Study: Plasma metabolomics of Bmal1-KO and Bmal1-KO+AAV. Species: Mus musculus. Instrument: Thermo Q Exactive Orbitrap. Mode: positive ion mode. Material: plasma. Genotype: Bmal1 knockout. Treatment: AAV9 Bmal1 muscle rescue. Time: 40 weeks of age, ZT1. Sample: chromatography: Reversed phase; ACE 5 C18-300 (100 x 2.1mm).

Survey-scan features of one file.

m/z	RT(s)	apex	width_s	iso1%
102.034	657	4.5e6	82	-
94.045	657	1.4e6	195	1
246.242	658	3.7e6	3	15
130.086	664	1.3e7	3	6
132.102	664	6.1e6	3	6
176.091	664	1.9e6	3	7
343.187	675	1.4e6	3	15
163.111	679	3.0e6	3	11
158.154	690	6.5e6	3	10
145.028	694	1.1e6	4	-
575.232	695	3.0e6	2	29
310.101	695	1.2e6	3	17
166.086	695	3.1e8	3	10
120.081	695	7.6e7	3	9
164.070	695	1.3e7	3	9
210.075	695	8.5e6	3	11
288.120	695	8.4e6	2	14
149.059	695	3.0e6	3	10
131.049	695	1.8e6	3	11
103.054	695	1.5e6	3	11
165.542	695	1.3e6	4	-
167.083	695	1.2e6	3	-
146.060	695	1.9e6	3	9
327.130	696	1.0e7	3	18
305.148	696	3.4e6	3	17
231.076	696	1.6e6	3	13
205.097	696	4.0e7	3	12
249.086	696	3.5e7	3	13
188.070	696	2.0e7	3	12
159.091	696	3.1e6	3	10
130.065	696	1.4e6	3	9
83.061	697	5.9e6	5	5
137.132	707	1.2e6	3	10
306.263	709	2.1e6	3	18
140.068	719	1.6e6	82	6
274.273	728	1.8e7	3	17
230.247	730	1.7e6	3	14
153.127	741	1.4e6	4	11
171.137	741	2.0e6	4	10
398.240	760	1.3e6	3	22
376.258	761	5.3e6	3	24
393.285	761	1.0e7	3	24
468.307	763	2.5e6	3	24
179.106	766	1.6e6	3	11
518.323	768	2.7e6	3	30
542.323	769	1.2e6	3	32
295.189	774	1.7e6	3	18
494.323	777	7.3e6	5	27
104.107	777	2.3e6	5	5
516.305	777	1.1e6	6	27
478.292	780	7.9e6	3	26
502.291	782	6.2e6	3	28
526.291	783	6.1e6	3	30
104.107	785	1.4e6	2	6
542.320	786	3.2e6	5	29
111.039	787	1.3e6	30	-
279.646	787	1.9e6	4	28
520.338	788	8.5e7	3	29
184.073	788	1.3e6	3	6
544.338	788	2.7e7	3	32
568.338	788	1.4e7	3	33
478.292	789	1.1e7	3	25
526.291	789	5.3e6	3	30
250.118	789	1.4e6	3	13
502.292	790	7.3e6	3	28
482.323	792	2.5e6	3	26
104.107	793	2.0e6	3	5
590.320	794	1.8e6	2	35
568.338	795	3.1e7	3	34
566.320	795	1.4e6	4	35
544.338	796	5.9e7	3	31
520.338	797	2.2e8	4	29
542.320	797	5.2e6	6	30
279.646	797	2.8e6	5	28
302.304	800	1.9e6	3	19
183.080	800	1.8e6	3	15
199.169	802	1.4e6	4	14
115.075	802	2.8e6	3	7
104.107	802	2.2e6	12	6
102.034	804	2.7e6	24	-
94.045	804	1.2e6	25	-
118.086	806	3.3e6	23	5
546.354	809	3.7e6	4	31
195.101	812	2.1e7	3	13
167.070	812	2.9e6	3	10
496.338	813	3.8e7	3	27
518.320	813	3.7e6	4	27
454.291	814	5.6e6	3	24
546.354	817	7.9e6	4	31
568.336	817	1.3e6	4	30
355.223	818	1.1e6	3	18
443.275	818	1.1e6	3	23
518.320	823	5.5e6	9	28
199.169	823	1.4e6	9	-
991.670	823	1.4e7	3	-
421.231	824	2.9e6	4	20
496.338	824	2.6e8	4	27
992.673	824	7.8e6	3	30
399.249	824	6.7e7	3	20
522.353	825	1.1e7	4	29
480.308	826	2.4e6	3	27
104.107	831	1.6e6	7	6
544.336	834	3.6e6	7	-
522.354	835	7.0e7	4	29
204.138	838	1.2e6	3	15
482.359	840	1.4e6	5	26
221.153	842	4.9e6	3	16
303.231	842	2.6e6	3	22
165.091	842	1.9e6	3	12
243.135	842	1.5e6	3	15
238.179	842	1.5e6	3	15
510.354	851	1.1e6	4	-
548.369	851	4.2e6	3	32
510.354	857	5.0e6	4	28
294.205	859	1.2e6	3	18
235.169	859	2.1e6	3	16
118.086	864	3.3e6	54	-
482.323	878	3.4e6	3	26
546.351	880	1.4e6	5	29
524.369	880	9.3e6	4	29
370.354	887	2.2e6	78	-
806.567	887	3.0e6	40	-
369.350	888	7.4e6	78	-
756.552	888	2.3e6	20	48
807.570	888	1.6e6	40	-
482.404	889	1.3e6	5	29
104.107	889	1.1e6	2	6
313.142	889	2.7e6	2	22
279.158	889	4.8e6	5	18
149.023	889	4.0e6	4	9
205.085	889	2.6e6	3	13
524.370	891	1.1e8	5	29
310.161	891	2.0e6	5	37
438.378	893	1.8e6	5	27
546.351	894	3.5e6	10	30
550.385	897	4.8e6	5	33
394.351	898	1.8e6	5	24
350.325	903	1.3e6	5	21
110.020	908	8.3e6	87	-
98.512	908	3.1e6	89	-
199.169	909	1.5e6	3	13
355.283	914	1.2e7	3	23
263.236	914	3.8e6	3	19
337.272	914	3.7e6	3	23
538.385	930	1.7e6	5	29
785.585	933	1.5e6	125	-
758.567	934	1.5e7	119	46
784.580	945	3.3e6	125	-
329.246	950	2.6e6	2	24
357.299	963	4.3e6	3	23
305.246	963	1.5e6	3	22
339.288	963	1.5e6	3	23
315.252	967	1.2e6	4	20
282.278	970	1.7e6	4	20
552.401	974	2.4e6	7	34
780.549	979	3.0e6	8	48
804.548	979	1.5e6	8	48
281.246	979	1.3e6	4	20
434.228	986	3.9e6	95	29
269.225	986	1.1e6	3	22
760.577	1006	2.7e6	115	34
810.597	1006	1.4e6	89	-
228.195	1009	1.8e6	3	13
226.179	1009	1.4e6	3	14
338.340	1010	2.2e7	5	24
83.061	1010	1.6e7	21	5
782.567	1012	9.0e6	88	47
118.086	1017	3.2e6	32	-
786.598	1018	6.7e6	44	49
808.581	1018	1.4e6	23	49
111.020	1019	3.4e6	127	-
112.018	1019	1.3e6	127	-
756.552	1020	1.2e6	15	-
140.081	1021	9.0e6	3	6
113.071	1021	6.2e6	2	6
163.097	1021	2.6e6	2	8
98.071	1021	1.2e6	3	-
139.074	1021	3.2e6	3	-
156.076	1021	1.2e6	3	5
124.087	1022	1.9e8	3	6
100.063	1022	1.5e7	3	5
112.051	1022	3.7e6	3	5
72.069	1022	2.6e6	3	5
125.084	1022	1.8e6	3	8
136.087	1022	1.1e6	4	6
99.055	1022	8.1e6	3	-
179.092	1022	8.0e6	3	8
85.040	1022	7.2e6	3	4
81.045	1022	4.5e6	3	-
84.056	1022	1.9e6	3	-
197.103	1022	1.6e6	3	9
123.079	1022	7.0e7	5	-
82.053	1022	1.6e7	4	4
